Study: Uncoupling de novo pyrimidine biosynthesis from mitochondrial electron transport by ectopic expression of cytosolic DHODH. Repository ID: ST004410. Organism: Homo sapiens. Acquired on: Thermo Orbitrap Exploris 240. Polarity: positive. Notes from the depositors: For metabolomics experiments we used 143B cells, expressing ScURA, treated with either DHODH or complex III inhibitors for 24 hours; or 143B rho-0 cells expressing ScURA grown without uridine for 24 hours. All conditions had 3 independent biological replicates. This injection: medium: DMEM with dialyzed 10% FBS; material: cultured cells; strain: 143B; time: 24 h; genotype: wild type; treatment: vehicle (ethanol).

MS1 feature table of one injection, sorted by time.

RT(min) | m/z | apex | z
7.46 | 256.175 | 9.0e4 | -
7.48 | 667.136 | 6.7e5 | 1
7.48 | 130.046 | 6.5e5 | -
7.48 | 194.118 | 6.1e5 | -
7.48 | 152.032 | 5.2e5 | -
7.48 | 151.048 | 4.8e5 | -
7.48 | 235.634 | 3.8e5 | -
7.48 | 191.040 | 3.4e5 | -
7.48 | 83.060 | 3.2e5 | -
7.48 | 352.055 | 3.0e5 | -
7.48 | 828.362 | 2.7e5 | -
7.48 | 315.128 | 2.5e5 | -
7.48 | 542.069 | 2.4e5 | -
7.48 | 340.154 | 2.2e5 | -
7.48 | 498.124 | 2.0e5 | -
7.48 | 283.122 | 1.7e5 | -
7.48 | 275.135 | 1.7e5 | -
7.48 | 196.118 | 1.7e5 | -
7.48 | 97.991 | 1.2e5 | -
7.48 | 282.155 | 7.8e4 | -
7.49 | 147.100 | 5.6e5 | -
7.49 | 828.089 | 3.4e5 | -
7.49 | 170.062 | 1.9e5 | -
7.49 | 294.155 | 1.2e5 | -
7.49 | 130.041 | 9.2e4 | -
7.51 | 637.157 | 7.6e5 | 1
7.51 | 147.085 | 5.1e5 | -
7.51 | 476.130 | 9.3e4 | -
7.51 | 331.071 | 9.2e4 | -
7.52 | 147.066 | 7.5e5 | -
7.52 | 147.069 | 5.2e5 | -
7.52 | 759.331 | 4.0e5 | -
7.52 | 147.063 | 3.3e5 | -
7.52 | 195.088 | 2.6e5 | -
7.52 | 352.306 | 2.1e5 | -
7.52 | 240.144 | 1.9e5 | -
7.52 | 147.097 | 1.8e5 | -
7.52 | 133.061 | 1.8e5 | -
7.54 | 80.050 | 2.6e5 | -
7.54 | 308.077 | 1.9e5 | -
7.54 | 147.170 | 1.5e5 | -
7.54 | 146.985 | 1.5e5 | -
7.54 | 656.150 | 1.4e5 | -
7.54 | 147.122 | 1.3e5 | -
7.56 | 177.033 | 1.9e5 | -
7.56 | 85.052 | 1.5e5 | -
7.56 | 331.093 | 1.5e5 | -
7.56 | 330.067 | 1.5e5 | -
7.56 | 75.032 | 1.4e5 | -
7.56 | 470.261 | 1.3e5 | -
7.56 | 246.181 | 1.1e5 | -
7.56 | 286.238 | 9.2e4 | -
7.57 | 351.061 | 2.1e5 | -
7.57 | 510.080 | 1.9e5 | -
7.57 | 268.139 | 1.6e5 | -
7.57 | 585.284 | 1.3e5 | -
7.59 | 349.065 | 3.7e5 | -
7.59 | 454.160 | 3.5e5 | -
7.59 | 495.134 | 2.8e5 | -
7.59 | 223.118 | 2.5e5 | -
7.59 | 238.129 | 1.3e5 | -
7.60 | 293.146 | 1.2e6 | 1
7.60 | 131.047 | 5.9e5 | -
7.60 | 146.081 | 2.0e5 | -
7.60 | 497.130 | 1.3e5 | -
7.62 | 171.076 | 9.2e5 | -
7.62 | 191.040 | 1.5e5 | -
7.63 | 225.054 | 5.8e5 | -
7.63 | 244.023 | 1.9e5 | -
7.63 | 230.114 | 1.5e5 | -
7.63 | 283.175 | 8.1e4 | -
7.65 | 73.791 | 4.0e5 | -
7.65 | 208.170 | 3.6e5 | -
7.65 | 386.069 | 2.6e5 | -
7.65 | 848.313 | 2.6e5 | -
7.65 | 73.902 | 1.2e5 | -
7.66 | 130.053 | 1.3e6 | -
7.68 | 87.055 | 2.5e5 | -
7.68 | 85.028 | 1.5e5 | -
7.70 | 348.070 | 5.0e5 | -
7.70 | 847.184 | 3.7e5 | -
7.70 | 146.092 | 2.3e5 | -
7.70 | 77.023 | 2.3e5 | -
7.70 | 199.180 | 1.4e5 | -
7.71 | 123.055 | 1.2e6 | 1
7.71 | 148.063 | 6.9e5 | -
7.71 | 286.151 | 4.1e5 | -
7.71 | 829.629 | 3.3e5 | -
7.71 | 759.081 | 2.8e5 | -
7.71 | 114.091 | 2.5e5 | -
7.71 | 638.160 | 2.3e5 | -
7.71 | 144.982 | 2.0e5 | -
7.71 | 271.227 | 1.9e5 | -
7.71 | 244.166 | 1.9e5 | -
7.71 | 168.066 | 1.3e5 | -
7.73 | 184.058 | 2.2e5 | -
7.73 | 258.145 | 1.8e5 | -
7.73 | 283.122 | 1.4e5 | -
7.73 | 352.125 | 1.3e5 | -
7.74 | 340.028 | 4.1e5 | -
